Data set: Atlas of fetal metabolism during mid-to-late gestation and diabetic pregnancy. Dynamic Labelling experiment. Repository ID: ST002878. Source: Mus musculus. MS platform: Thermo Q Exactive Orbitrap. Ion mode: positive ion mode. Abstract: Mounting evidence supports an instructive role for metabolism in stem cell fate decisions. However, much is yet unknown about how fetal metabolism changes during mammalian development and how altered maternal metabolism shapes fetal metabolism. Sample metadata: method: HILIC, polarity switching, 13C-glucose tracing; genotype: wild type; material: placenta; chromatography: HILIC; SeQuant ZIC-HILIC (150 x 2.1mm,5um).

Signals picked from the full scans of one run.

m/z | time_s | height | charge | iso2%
80.050 | 266 | 1.0e4 | - | -
130.159 | 269 | 9.0e4 | - | -
76.076 | 269 | 7.9e4 | - | -
217.068 | 269 | 5.2e4 | - | -
415.130 | 269 | 5.1e4 | - | -
144.112 | 269 | 4.7e4 | - | -
321.041 | 269 | 3.6e4 | - | -
231.108 | 269 | 3.2e4 | - | -
144.090 | 269 | 2.9e4 | - | -
136.076 | 272 | 1.1e5 | - | -
88.076 | 272 | 8.8e4 | - | -
514.311 | 272 | 5.7e4 | - | -
124.087 | 272 | 4.5e4 | - | -
158.081 | 272 | 4.4e4 | - | -
100.111 | 272 | 2.2e4 | - | -
87.094 | 272 | 1.8e4 | - | -
152.070 | 275 | 7.0e4 | - | -
213.123 | 275 | 4.1e4 | - | -
221.092 | 275 | 3.9e4 | - | -
94.065 | 275 | 3.3e4 | - | -
120.045 | 275 | 2.9e4 | - | -
118.062 | 298 | 1.2e5 | - | -
102.055 | 298 | 1.2e5 | - | -
159.092 | 304 | 1.0e5 | - | -
239.139 | 308 | 1.1e5 | - | -
130.159 | 308 | 8.3e4 | - | -
383.217 | 308 | 7.6e4 | - | -
241.154 | 308 | 7.2e4 | 1 | -
129.066 | 308 | 5.4e4 | - | -
152.047 | 308 | 4.5e4 | - | -
227.064 | 308 | 4.5e4 | - | -
186.123 | 308 | 4.4e4 | - | -
136.021 | 308 | 4.4e4 | - | -
194.117 | 308 | 3.8e4 | - | -
400.243 | 308 | 3.7e4 | 1 | -
191.102 | 308 | 3.5e4 | - | -
201.087 | 308 | 1.5e4 | - | -
204.086 | 311 | 8.1e4 | - | -
275.160 | 311 | 7.1e4 | - | -
178.086 | 311 | 5.9e4 | - | -
